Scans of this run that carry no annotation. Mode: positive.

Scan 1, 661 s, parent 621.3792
Vs (> 70 %): 619.3680. S (30–70 %): 313.1860. M (10–30 %): 573.3541,428.4659,184.8867,291.2488,95.0043,617.4276,199.1311,216.9194,559.8528,158.9697,206.8887,242.8526,241.1054,314.2005,352.8523,297.2744,268.8545,617.1708,515.3556,192.0309,580.9509,554.3843,563.8863,313.2885,619.4465,344.7625,354.9840,555.3885,312.1812,314.1758,429.3264,200.9558,347.0251,472.3550.

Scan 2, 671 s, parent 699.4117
Vs (> 70 %): 699.4124. M (10–30 %): 261.1711,311.2979,226.9527,357.0119,119.0916,216.9161,298.9758,696.7557,90.9766,117.1041. W (≤ 10 %): 233.9114,244.1670,315.9814,259.1383,489.8020,475.2828,521.2281,549.2758,348.9411,570.2941,147.0069,288.9623,364.7307,158.9591,268.9644,589.3206,657.5488,646.3668,87.0433,479.7397,594.6749,645.3482,268.8601,567.3546,631.5435.

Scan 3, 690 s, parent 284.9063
Vs (> 70 %): 146.0597,202.0857,175.0592,186.0534. S (30–70 %): 130.0244,174.0562,213.0752,188.0752,134.0238,258.2780,175.0805,230.8656,276.7694,216.0920,105.0449,218.9153,148.0788,228.0951,243.1862,200.0762,120.0414,189.0939. M (10–30 %): 172.0452,227.1294,213.1071.

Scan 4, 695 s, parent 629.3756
Vs (> 70 %): 629.3754. M (10–30 %): 90.9759,226.9515. W (≤ 10 %): 625.9393,278.1952,429.0101,176.0747,518.3937,57.9213,584.3013,162.0532,627.5717,323.9911,585.5802,450.1102,132.1008,624.3537,201.9607,254.9804,131.0359,441.2093,571.5084,366.9685,280.9740,608.3931,367.1551,158.9651,268.9594,210.9895,589.4542,598.4363,627.4207,134.9997,271.7901,200.9534,357.1607.

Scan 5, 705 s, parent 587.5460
Vs (> 70 %): 587.5458. M (10–30 %): 539.6042,311.2953,90.9757,459.0544,128.9548,226.9488,158.9630,177.0774,286.0464,361.3026,132.9833,216.9202,419.7768,168.9666,293.2356,228.9486,383.0761. W (≤ 10 %): 330.1547,403.2599,181.9460,218.9153,348.9854,459.3271,429.1391,462.4596,585.4339,176.0314,247.1985,242.2849,281.2855,312.0393,318.9599,282.9717,520.9508,584.7012.

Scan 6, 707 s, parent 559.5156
Vs (> 70 %): 559.5154. M (10–30 %): 226.9526,158.9624,515.3154,203.1306,258.1053,282.2798,254.9818,107.9682,157.1171,231.0589. W (≤ 10 %): 231.0075,281.3053,324.7730,377.9882,183.0604,162.0479,454.8600,216.9256,237.1878,515.2493,557.6885,193.0506,407.3579,284.9077,374.9758,163.0502,421.2278,441.3942,301.1620,392.8055,249.1651,427.3084,516.3102,556.4639,507.9876.

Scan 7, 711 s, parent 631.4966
Vs (> 70 %): 530.3729. S (30–70 %): 226.9514,474.3153,531.3798,475.3173. M (10–30 %): 586.4380,587.4408,532.3775,587.5300,158.9647,585.4128,314.0174,399.2876,525.8787,629.3696,319.2419,311.1845,629.7686,298.9734,259.0593,320.2017,629.1180. W (≤ 10 %): 90.9750,162.0474,190.9719,533.7626,600.7620,175.0376,400.1262,419.2495,585.5184,318.9543,593.3981,586.5116,220.9623,312.0443.

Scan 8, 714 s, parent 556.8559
Vs (> 70 %): 216.9233,226.9503,150.9325. S (30–70 %): 158.9649,87.0458,254.2430,284.8073,97.1041,520.9238,123.0416,251.0548,133.0865,282.9517,90.9828,161.0159,277.1335,299.0581,507.8312,200.9635,301.2175,350.8784,399.2303,183.2112,496.2683,499.8263,250.9950. M (10–30 %): 318.1299,162.0501,216.7911,235.0619,284.9851,321.2043,531.8470,554.8618,80.9470,182.9530.

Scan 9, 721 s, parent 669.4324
Vs (> 70 %): 669.4355. S (30–70 %): 226.9483. M (10–30 %): 175.0301,288.0058,398.1455,601.0745,232.0082,362.9169,87.0429,157.1492,297.9582,433.0054,298.0256,366.9347,146.1183,203.1557,200.9430,333.9356,340.9835,667.5774,430.9535,465.2242,665.3945,312.0368,350.7284,228.9540,302.9753,586.4396,436.9648,455.0287,157.1193,467.3533,534.8691,162.0563,301.2028,378.9930.

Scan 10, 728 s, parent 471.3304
Vs (> 70 %): 471.3291. M (10–30 %): 469.3817,90.9790,176.0625,140.9584,369.2865,132.9930,177.0542,287.1884,315.1242,371.1608,425.2416,135.0018. W (≤ 10 %): 402.0090,222.9761,232.9220,431.1817,468.4523,407.2072,261.1366,425.3031,200.9529,184.8866,431.3386,182.8891,199.0047,230.2538,429.2973,172.9884,215.0246,369.2025,468.3754,157.0879,313.1089,351.9043,361.0698.

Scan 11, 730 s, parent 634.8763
Vs (> 70 %): 226.9510. M (10–30 %): 158.9637,227.9543,176.0754,218.9244,135.0062,175.0308,223.1566. W (≤ 10 %): 399.0361,430.9151,632.5383,372.1831,631.4105,201.1553,310.3039,311.0047,253.2268,349.0602,455.2679,547.3303,306.0013,371.1522,449.1763,519.3375,360.9707,69.0303,632.4316,172.0298,294.8654,294.9337,419.2481,200.9580,363.0396,566.0960,362.9202,585.5291.

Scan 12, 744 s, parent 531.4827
Vs (> 70 %): 531.4807. S (30–70 %): 158.9617. M (10–30 %): 226.9525,90.9767,162.0508,507.3331,230.1500,227.0242,193.0063,105.0712,158.9889,255.8839,135.0035,216.9206,192.0354,387.2226. W (≤ 10 %): 160.0358,240.9713,229.0114,411.2506,190.9707,243.9428,473.3594,406.8000,54.9065,196.8865,227.9537,154.9195,505.2085,186.0281,257.9008,404.9648,487.4105,227.2130,262.0097,341.2298.

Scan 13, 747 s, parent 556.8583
Vs (> 70 %): 226.9493,216.9199,553.3583. S (30–70 %): 554.3642,158.9629,224.8667,90.9783,355.0305,554.4625,352.7983,216.9428,446.7639,200.9630,490.0558,554.4203,284.9073,416.1833. M (10–30 %): 217.9277,262.9371,514.9993,406.9080,554.8651,284.8178,390.8453,437.0690,491.4827,176.0587,82.9388,353.9225,430.9233,359.0345,354.8864,362.9241,286.9847,319.0410,254.2424.

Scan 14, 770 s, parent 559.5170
Vs (> 70 %): 559.5174. M (10–30 %): 226.9520,158.9641,557.3710,61.0641,216.9237,515.8015,459.3666,423.9426,515.3339,129.0925,352.8890,516.3227. W (≤ 10 %): 135.0025,182.1289,252.9551,179.0700,200.0266,260.9500,269.9863,413.9658,422.9322,244.8419,307.1084,457.2913,183.0153,352.1090,399.2233,160.9582,490.4322,345.0609,380.2072,158.0159,301.1077,557.4512.

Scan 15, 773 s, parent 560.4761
Vs (> 70 %): 515.3257. S (30–70 %): 397.8788,209.1279,163.0840,335.2908,516.3380,534.1486,159.9739,557.4473,558.4478. M (10–30 %): 158.0163,498.3673,514.0659,558.5085,500.4331,162.0499,461.2826,258.1035,558.3488,200.9474,422.3651,485.0201,513.2594,540.2904,427.2243,543.2749,491.3405,379.2047,158.9623,519.3891,536.7015.

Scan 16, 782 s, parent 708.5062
Vs (> 70 %): 607.3870,663.4556. S (30–70 %): 551.3260,495.2647,664.4574,608.3947. M (10–30 %): 552.3364,200.9561,665.4540,553.3334,176.0670,226.9520,497.2724,496.2642,609.3875,439.2031,218.9146,200.9909,242.9220,266.2642,640.3841,243.1544,298.0404,682.4651,688.4764,641.2346,255.1145,298.0118,329.2621,378.8418,434.2014,367.1364,601.0303,704.8097. W (≤ 10 %): 509.8877,310.9542.

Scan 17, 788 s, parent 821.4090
Vs (> 70 %): 685.4319,686.4357. M (10–30 %): 687.4471,226.9596,216.9190,352.8954,394.2611,175.0359,311.0114,319.2122,162.0998,577.0931,526.3963,158.1025,546.8137,156.1147,218.9197,685.5819,160.0814,294.9368,376.9303,615.7075,396.8111,502.8129,156.1442. W (≤ 10 %): 380.0358,689.4338,737.1620,624.8419,690.0722,363.9299,165.1129,819.6563,243.9433,465.9505,547.9904.

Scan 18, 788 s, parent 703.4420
Vs (> 70 %): 226.9510. S (30–70 %): 663.4619,607.3873,551.3282. M (10–30 %): 362.9215,495.2626,701.4084,430.9099,158.9650,260.0478,362.9635,370.3327,479.1258,551.0427,495.3059,228.9637,298.0208,219.9166,227.9552. W (≤ 10 %): 482.9539,685.4138,120.0937,176.0684,175.1858,200.1274,430.3221,510.5137,557.4120,295.9448,361.1933,551.1360,608.3846,611.7971,276.9482,323.8282,363.9375.

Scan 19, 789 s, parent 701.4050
Vs (> 70 %): 226.9504. M (10–30 %): 701.4075,158.9647,607.3790,362.9184,698.4378,294.9385,698.9606,413.9603,698.8761,381.0242,273.2025,56.9807,228.9544,699.4760,685.4352,200.9514,227.0064,308.9635,284.8170,341.0832,258.9043,430.9160. W (≤ 10 %): 164.0085,243.9428,162.0490,294.9706,99.0234,178.0889,328.8986,564.4878,159.9680,259.9641,551.3314,287.1837,363.9143.

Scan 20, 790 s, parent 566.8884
Vs (> 70 %): 226.9515. S (30–70 %): 158.9645. M (10–30 %): 362.9224,315.9923,90.9762,282.2771. W (≤ 10 %): 90.9995,268.2772,356.2615,176.0581,233.0854,429.3500,162.9973,58.0815,162.0469,386.1919,245.8506,458.7913,294.8650,298.0247,310.8892,228.9641,341.2016,342.7714,228.2667,156.9456,157.0004,218.9216,340.8088,311.2994,294.9339,256.9703,227.9485,504.7725,564.3949.

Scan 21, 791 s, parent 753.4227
Vs (> 70 %): 685.4314,686.4424. S (30–70 %): 226.9512. M (10–30 %): 158.9657,216.9218,186.1209,613.5054,591.5284,711.4941,276.0363,90.9740,90.0911,551.3214,588.7664,511.1435,242.2823,284.9117,158.9342,274.8782,366.2322,432.9329,379.9318,607.3824,619.5371,688.0888,710.4928,259.9136,281.9966,685.5052,312.0154,465.2220,685.1769,175.0335,352.9113,354.9045,106.9464.

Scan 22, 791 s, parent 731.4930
Vs (> 70 %): 687.4406,686.4354. S (30–70 %): 226.9529. M (10–30 %): 688.4433,591.5378,685.4404,320.8591. W (≤ 10 %): 686.1816,430.9168,420.8822,362.9313,388.8551,686.5438,135.0086,353.8343,294.9531,664.4543,552.3275,243.9499,686.2285,387.2318,589.5240,120.9865,320.9340,87.9272,698.4327,323.0208,394.7908,498.9075,647.4509,685.5516,688.2379,134.0195,216.9162,312.0434,346.9391.

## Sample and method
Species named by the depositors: Homo sapiens
Acquired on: maXis
Preparation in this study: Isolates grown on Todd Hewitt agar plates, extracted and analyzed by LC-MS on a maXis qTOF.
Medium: Todd Hewitt agar
Material: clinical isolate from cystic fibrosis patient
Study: CF Strains Todd Hewitt Agar
Tags: Cystic fibrosis, bacterial isolates
